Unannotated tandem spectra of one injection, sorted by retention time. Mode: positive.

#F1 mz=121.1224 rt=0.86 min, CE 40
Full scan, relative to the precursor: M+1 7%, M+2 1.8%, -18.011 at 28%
58.9959 34
65.0391 59
76.0220 42
79.0546 30
91.0545 77
93.0706 100
95.0501 36
98.0224 54
103.0548 77
105.0698 38
107.0274 57

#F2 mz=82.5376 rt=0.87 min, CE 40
55.0548 55
62.0243 41
63.0232 5
71.0296 100
72.0284 16
80.0345 6

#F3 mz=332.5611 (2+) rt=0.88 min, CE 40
50.2078 3
70.0653 15
80.0506 5
97.0284 17
104.0532 4
106.0294 4
120.8819 3
123.0553 100
129.0999 4
136.0617 97
137.0644 6
215.0013 4
428.0372 10

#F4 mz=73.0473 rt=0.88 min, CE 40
53.0392 4
55.0185 5
55.0548 100
56.0500 16
56.0579 13
57.0341 10
58.0422 3
61.0111 16
62.0243 6
62.9902 5
71.0293 16
73.0472 81

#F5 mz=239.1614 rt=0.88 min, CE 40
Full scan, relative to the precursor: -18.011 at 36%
84.9605 8
124.1089 8
156.9742 9
170.0301 21
211.0304 9
216.0332 8
239.1619 100

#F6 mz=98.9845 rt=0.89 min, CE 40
55.0549 1
79.0542 1
80.9742 2
81.0704 2
98.9844 100

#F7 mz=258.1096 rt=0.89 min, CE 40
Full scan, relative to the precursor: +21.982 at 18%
60.0811 8
70.0653 7
84.0443 3
84.0808 4
86.0967 18
98.9842 4
104.1071 100
105.1104 3
123.0555 14
124.9997 21
137.0460 13
184.0719 12
258.1085 34

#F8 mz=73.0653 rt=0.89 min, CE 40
53.0391 4
55.0183 5
55.0548 100
56.0502 13
56.0579 12
57.0341 8
58.0421 3
61.0110 18
62.0243 6
62.9902 3
71.0296 14
73.0653 41

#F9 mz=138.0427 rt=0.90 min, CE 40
94.0405 16
95.0444 44
110.0347 30
111.0387 91
120.0384 100

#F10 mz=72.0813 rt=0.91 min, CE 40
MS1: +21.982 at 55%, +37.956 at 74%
53.0391 4
55.0180 2
55.0548 100
56.0500 3
57.0578 17
61.0109 7
72.0812 62

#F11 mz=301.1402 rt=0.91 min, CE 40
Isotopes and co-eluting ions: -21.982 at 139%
70.0656 50
156.9744 9
180.9041 6
301.1390 100

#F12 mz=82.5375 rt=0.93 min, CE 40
53.0027 2
55.0548 40
62.0243 37
63.0226 5
71.0295 100
72.0282 13
78.0373 2
80.0349 4

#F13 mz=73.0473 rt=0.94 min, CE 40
53.0390 4
55.0184 6
55.0548 100
56.0501 13
56.0579 12
57.0340 8
58.0421 5
61.0109 19
62.0244 12
62.9902 7
71.0294 20
73.0473 85

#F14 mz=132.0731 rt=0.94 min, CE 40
69.0703 8
86.0967 100
87.1003 7
90.0553 3

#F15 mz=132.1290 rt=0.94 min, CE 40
69.0703 8
86.0967 100
87.1004 7
90.0554 3

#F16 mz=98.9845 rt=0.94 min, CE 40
79.0547 1
80.9738 2
81.0703 2
98.9843 100

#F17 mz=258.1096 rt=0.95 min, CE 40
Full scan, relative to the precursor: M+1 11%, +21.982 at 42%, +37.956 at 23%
60.0811 8
70.0656 7
84.0445 4
84.0806 3
86.0969 18
98.9842 4
104.1071 100
105.1108 4
124.9997 24
184.0734 11
258.1089 37

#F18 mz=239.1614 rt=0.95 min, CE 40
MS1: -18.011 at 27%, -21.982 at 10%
63.9249 7
84.0817 7
136.0751 17
211.0303 18
229.0404 10
239.1612 100

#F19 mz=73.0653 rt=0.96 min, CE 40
50.4539 2
53.0394 2
55.0183 6
55.0548 100
56.0503 13
56.0582 10
57.0343 6
58.0420 5
58.9888 2
61.0109 18
62.0244 8
62.9903 5
71.0295 17
71.5297 3
73.0654 41

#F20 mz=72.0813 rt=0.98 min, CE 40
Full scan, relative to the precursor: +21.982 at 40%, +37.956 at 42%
53.0392 4
55.0186 3
55.0548 100
56.0502 3
56.0581 3
57.0578 17
61.0114 6
62.9903 2
72.0812 59

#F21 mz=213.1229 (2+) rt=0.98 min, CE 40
54.4847 2
70.0656 100
71.0695 3
116.0706 20
127.0852 3
175.1176 3
213.1232 41
272.1767 3
285.2269 2

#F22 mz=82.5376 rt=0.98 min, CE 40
53.0027 2
55.0548 41
62.0243 42
63.0236 3
71.0295 100
72.0282 13
80.0345 5

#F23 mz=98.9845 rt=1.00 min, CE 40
55.0549 1
80.9742 1
81.0703 2
98.9844 100

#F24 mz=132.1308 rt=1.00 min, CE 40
69.0704 7
86.0968 100
87.1003 8
90.0553 2

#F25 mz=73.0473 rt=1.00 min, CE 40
53.0392 4
55.0185 5
55.0548 100
56.0504 15
56.0576 13
57.0340 9
58.0417 4
61.0110 21
62.0244 7
62.9905 3
70.7946 2
71.0296 22
73.0473 86

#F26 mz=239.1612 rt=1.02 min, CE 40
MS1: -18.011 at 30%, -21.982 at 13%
68.0986 9
136.0757 26
137.9140 11
138.9644 11
156.9750 12
194.0428 13
211.0297 14
229.0401 11
239.1616 100

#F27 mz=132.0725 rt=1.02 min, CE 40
69.0703 7
86.0967 100
87.1003 7

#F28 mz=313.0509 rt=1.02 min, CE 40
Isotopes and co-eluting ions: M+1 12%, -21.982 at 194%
70.0291 9
70.0662 6
101.0081 8
113.0091 11
131.0183 9
143.0178 6
153.0146 19
171.0252 49
181.0105 14
189.0353 24
195.0253 8
199.0198 29
207.0261 21
213.0361 23
219.0315 7
225.0367 31
237.0352 16
255.0461 8
285.0601 7
295.0203 11
303.0688 11
313.0491 100

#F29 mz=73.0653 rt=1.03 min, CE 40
53.0390 6
55.0182 6
55.0548 100
56.0501 14
56.0580 12
57.0339 10
58.0420 3
61.0109 17
62.0244 8
62.9900 5
71.0295 18
73.0652 45

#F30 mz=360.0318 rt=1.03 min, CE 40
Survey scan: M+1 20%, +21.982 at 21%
70.0656 100
73.0471 48
86.0956 52
303.0370 49

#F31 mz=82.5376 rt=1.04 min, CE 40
55.0548 41
62.0243 42
63.0235 4
71.0296 100
72.0281 13
80.0350 4
80.0575 2

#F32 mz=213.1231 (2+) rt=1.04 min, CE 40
60.3358 2
70.0656 100
71.0688 3
116.0710 18
179.5474 2
213.1228 41
303.0642 3

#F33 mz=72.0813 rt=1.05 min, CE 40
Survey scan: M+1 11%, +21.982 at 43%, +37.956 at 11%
53.0392 3
55.0185 3
55.0548 100
56.0502 2
56.0581 2
57.0579 15
61.0112 6
72.0813 57

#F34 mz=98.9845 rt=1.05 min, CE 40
80.9739 1
81.0703 2
98.9843 100

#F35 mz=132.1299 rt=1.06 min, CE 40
69.0704 7
86.0967 100
87.1004 7

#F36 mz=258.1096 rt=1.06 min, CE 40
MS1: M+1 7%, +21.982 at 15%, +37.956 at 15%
56.0500 3
60.0814 7
84.0445 2
86.0969 17
98.9842 3
104.1072 100
105.1099 4
124.9998 25
184.0733 11
212.0544 4
213.8000 2
258.1097 34

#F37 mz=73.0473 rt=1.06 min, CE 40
53.0390 4
55.0185 4
55.0548 100
56.0500 15
56.0581 9
57.0340 9
58.0414 3
61.0111 16
62.0245 7
62.9905 5
71.0295 18
73.0472 83

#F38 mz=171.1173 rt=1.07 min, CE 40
67.0546 4
68.9830 3
69.0706 2
69.9838 3
70.9800 2
72.0452 2
86.9935 2
87.9943 6
88.9908 6
89.0715 3
100.0762 5
106.0046 4
106.0742 3
107.0011 3
107.0804 3
109.1016 4
112.0803 3
124.1059 18
125.1121 100
126.1148 8
129.0214 2
171.1164 5

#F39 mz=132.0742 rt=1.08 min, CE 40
69.0703 6
86.0967 100
87.1004 7

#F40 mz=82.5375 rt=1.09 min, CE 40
55.0548 42
62.0243 36
63.0230 4
71.0296 100
72.0282 13
80.0348 2

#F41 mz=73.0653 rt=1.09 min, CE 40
53.0390 3
55.0183 6
55.0548 100
56.0499 11
56.0577 9
57.0341 7
58.0419 3
58.9948 2
61.0109 16
62.0244 6
62.9902 6
71.0295 13
73.0652 40

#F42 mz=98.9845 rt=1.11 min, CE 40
79.0547 1
80.9740 2
81.0702 2
82.0140 1
98.9844 100

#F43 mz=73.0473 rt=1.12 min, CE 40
53.0390 5
55.0182 5
55.0548 100
56.0501 11
56.0580 9
57.0340 7
58.0417 4
61.0110 16
62.0244 7
62.9901 7
71.0296 19
73.0472 83

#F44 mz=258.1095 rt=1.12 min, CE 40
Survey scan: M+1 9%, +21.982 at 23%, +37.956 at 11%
60.0811 8
84.0444 3
86.0968 17
98.9835 3
104.1071 100
105.1104 3
124.9996 24
184.0724 13
258.1096 34

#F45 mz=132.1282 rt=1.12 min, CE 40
69.0704 3
86.0967 100
87.1004 7

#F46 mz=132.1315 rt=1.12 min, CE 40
69.0703 3
86.0967 100
87.1003 7

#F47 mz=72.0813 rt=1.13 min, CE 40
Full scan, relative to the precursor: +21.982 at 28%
53.0393 4
55.0184 3
55.0548 100
56.0499 2
56.0581 3
57.0578 14
61.0110 8
62.9902 3
72.0812 59

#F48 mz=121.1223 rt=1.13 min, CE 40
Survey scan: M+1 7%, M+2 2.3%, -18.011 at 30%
65.0390 46
76.0216 40
91.0548 59
93.0698 100
95.0494 40
103.0540 64
104.0577 54
105.0699 31

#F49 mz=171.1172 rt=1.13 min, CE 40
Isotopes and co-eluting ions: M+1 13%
67.0548 3
69.0700 3
70.9799 3
72.0450 2
87.9934 5
88.9903 4
100.0759 2
106.0041 3
106.0731 2
107.0002 4
107.0784 3
109.1010 3
112.0800 2
124.1058 18
125.1121 100
126.1155 7
129.0207 3
130.0158 3
171.1166 6

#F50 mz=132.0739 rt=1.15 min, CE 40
86.0967 100
87.1004 7

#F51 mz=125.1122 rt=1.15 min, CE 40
84.9603 26
105.0672 3
106.0730 15
107.0795 10
108.0446 4
125.1122 100

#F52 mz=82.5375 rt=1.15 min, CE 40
53.0031 3
55.0548 49
62.0243 42
63.0232 4
71.0295 100
72.0282 11
80.0354 4
80.0581 3

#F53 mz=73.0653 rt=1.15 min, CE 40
53.0393 5
55.0186 6
55.0548 100
56.0503 10
56.0582 8
57.0340 6
61.0109 20
62.0242 7
62.9900 5
71.0297 15
73.0652 42

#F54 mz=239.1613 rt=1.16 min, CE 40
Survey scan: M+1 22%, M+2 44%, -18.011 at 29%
91.0559 10
136.0759 24
155.0558 12
187.1371 10
239.1607 100

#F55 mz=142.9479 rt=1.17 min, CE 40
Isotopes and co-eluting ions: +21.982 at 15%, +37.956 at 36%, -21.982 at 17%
80.1339 100

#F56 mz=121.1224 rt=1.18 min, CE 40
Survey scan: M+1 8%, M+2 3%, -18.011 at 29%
62.0236 31
65.0392 51
76.0217 45
91.0548 52
93.0579 38
93.0701 95
103.0541 49
104.0575 100
105.0705 45
117.0029 37

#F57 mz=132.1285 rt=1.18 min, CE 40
86.0967 100
87.1003 8

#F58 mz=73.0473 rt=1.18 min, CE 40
53.0393 5
55.0184 7
55.0548 100
56.0500 11
56.0581 9
57.0340 4
58.0416 3
61.0109 16
62.0244 4
62.9902 6
71.0297 10
73.0472 79

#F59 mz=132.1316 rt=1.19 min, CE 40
86.0967 100
87.1004 8

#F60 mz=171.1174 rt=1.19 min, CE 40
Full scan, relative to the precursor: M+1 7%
69.9835 3
70.9804 3
87.9943 3
88.9907 3
100.0758 2
106.0043 3
106.0738 2
107.0008 2
107.0797 3
124.1058 16
125.1121 100
126.1155 7
171.1177 6

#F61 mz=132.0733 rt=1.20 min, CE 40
86.0968 100
87.1004 7

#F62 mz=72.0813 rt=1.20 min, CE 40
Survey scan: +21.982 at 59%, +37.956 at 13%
53.0392 3
55.0184 4
55.0548 100
57.0579 15
61.0110 7
62.9903 2
72.0812 51

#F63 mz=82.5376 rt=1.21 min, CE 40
53.0028 2
53.0389 3
55.0548 65
62.0243 41
63.0234 4
71.0296 100
72.0283 11
80.0347 5
80.0578 4

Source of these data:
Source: Homo sapiens
MS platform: Thermo Q Exactive HF-X Orbitrap
Strain: SNU-668 Erastin-resistant
Genotype: ESRP1 knockdown (shRNA)
Material: gastric cancer cells
Method: positive ion mode
Sample: treatment: Knockout; sample source: siESRP1_3
Study: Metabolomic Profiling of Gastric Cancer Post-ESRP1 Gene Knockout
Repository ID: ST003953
